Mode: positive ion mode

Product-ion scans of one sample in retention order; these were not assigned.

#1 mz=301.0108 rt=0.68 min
pico m/z 221.058, int. 1.000
pico m/z 186.089, int. 0.701
pico m/z 223.055, int. 0.401
pico m/z 222.061, int. 0.185
pico m/z 152.069, int. 0.183
pico m/z 219.042, int. 0.181
pico m/z 185.086, int. 0.159
pico m/z 187.095, int. 0.102
pico m/z 108.073, int. 0.095
pico m/z 204.033, int. 0.093

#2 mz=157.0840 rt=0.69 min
pico m/z 157.082, int. 1.000
pico m/z 83.049, int. 0.101
pico m/z 131.019, int. 0.099
pico m/z 112.038, int. 0.094
pico m/z 141.053, int. 0.068
pico m/z 97.028, int. 0.065
pico m/z 154.943, int. 0.063
pico m/z 142.039, int. 0.060
pico m/z 97.063, int. 0.058
pico m/z 140.077, int. 0.058

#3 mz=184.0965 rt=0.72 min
pico m/z 184.093, int. 1.000
pico m/z 166.085, int. 0.221
pico m/z 138.087, int. 0.133
pico m/z 159.969, int. 0.127
pico m/z 155.069, int. 0.114
pico m/z 138.101, int. 0.107
pico m/z 85.027, int. 0.104
pico m/z 98.059, int. 0.101
pico m/z 165.097, int. 0.097
pico m/z 167.094, int. 0.097

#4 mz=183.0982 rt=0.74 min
pico m/z 183.097, int. 1.000
pico m/z 136.074, int. 0.106
pico m/z 126.091, int. 0.074
pico m/z 159.967, int. 0.074
pico m/z 109.063, int. 0.071
pico m/z 123.078, int. 0.067
pico m/z 125.977, int. 0.064
pico m/z 137.017, int. 0.056
pico m/z 131.971, int. 0.048
pico m/z 153.049, int. 0.048

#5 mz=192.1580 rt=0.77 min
pico m/z 119.049, int. 1.000
pico m/z 119.029, int. 0.130
pico m/z 120.052, int. 0.105
pico m/z 91.053, int. 0.100
pico m/z 161.026, int. 0.087
pico m/z 178.024, int. 0.084
pico m/z 120.037, int. 0.067
pico m/z 134.960, int. 0.067
pico m/z 147.081, int. 0.064
pico m/z 136.922, int. 0.061

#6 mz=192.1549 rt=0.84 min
pico m/z 119.050, int. 1.000
pico m/z 100.074, int. 0.117
pico m/z 167.972, int. 0.081
pico m/z 157.040, int. 0.057
pico m/z 134.074, int. 0.050
pico m/z 116.963, int. 0.045
pico m/z 121.065, int. 0.043
pico m/z 133.034, int. 0.043
pico m/z 106.035, int. 0.041
pico m/z 120.049, int. 0.041

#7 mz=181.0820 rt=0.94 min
pico m/z 181.082, int. 1.000
pico m/z 170.838, int. 0.063
pico m/z 171.087, int. 0.063
pico m/z 83.086, int. 0.060
pico m/z 163.072, int. 0.060
pico m/z 103.078, int. 0.052
pico m/z 123.049, int. 0.051
pico m/z 155.074, int. 0.049
pico m/z 172.079, int. 0.047
pico m/z 131.054, int. 0.042

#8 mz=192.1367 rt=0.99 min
pico m/z 192.137, int. 1.000
pico m/z 119.048, int. 0.295
pico m/z 120.052, int. 0.047
pico m/z 160.056, int. 0.024
pico m/z 173.047, int. 0.024
pico m/z 128.973, int. 0.020
pico m/z 132.002, int. 0.019
pico m/z 105.959, int. 0.015
pico m/z 167.978, int. 0.013

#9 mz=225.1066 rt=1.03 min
pico m/z 225.109, int. 1.000
pico m/z 87.043, int. 0.107
pico m/z 151.032, int. 0.088
pico m/z 198.050, int. 0.088
pico m/z 113.964, int. 0.083
pico m/z 140.958, int. 0.083
pico m/z 180.950, int. 0.083
pico m/z 177.064, int. 0.074
pico m/z 209.079, int. 0.074
pico m/z 212.038, int. 0.074

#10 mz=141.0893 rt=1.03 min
pico m/z 97.065, int. 1.000
pico m/z 141.090, int. 0.652
pico m/z 90.027, int. 0.106
pico m/z 123.039, int. 0.102
pico m/z 117.037, int. 0.084
pico m/z 114.098, int. 0.081
pico m/z 111.075, int. 0.075
pico m/z 123.081, int. 0.065
pico m/z 113.080, int. 0.062

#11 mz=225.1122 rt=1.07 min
pico m/z 153.102, int. 1.000
pico m/z 133.049, int. 0.844
pico m/z 89.060, int. 0.812
pico m/z 114.955, int. 0.812
pico m/z 126.960, int. 0.718
pico m/z 175.076, int. 0.718
pico m/z 151.070, int. 0.688
pico m/z 164.077, int. 0.688
pico m/z 182.949, int. 0.688
pico m/z 173.061, int. 0.656

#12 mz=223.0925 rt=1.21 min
pico m/z 223.094, int. 1.000
pico m/z 185.067, int. 0.052
pico m/z 149.097, int. 0.035
pico m/z 216.967, int. 0.035
pico m/z 137.045, int. 0.034
pico m/z 161.105, int. 0.033
pico m/z 95.087, int. 0.031
pico m/z 185.096, int. 0.028
pico m/z 198.135, int. 0.028
pico m/z 134.061, int. 0.027
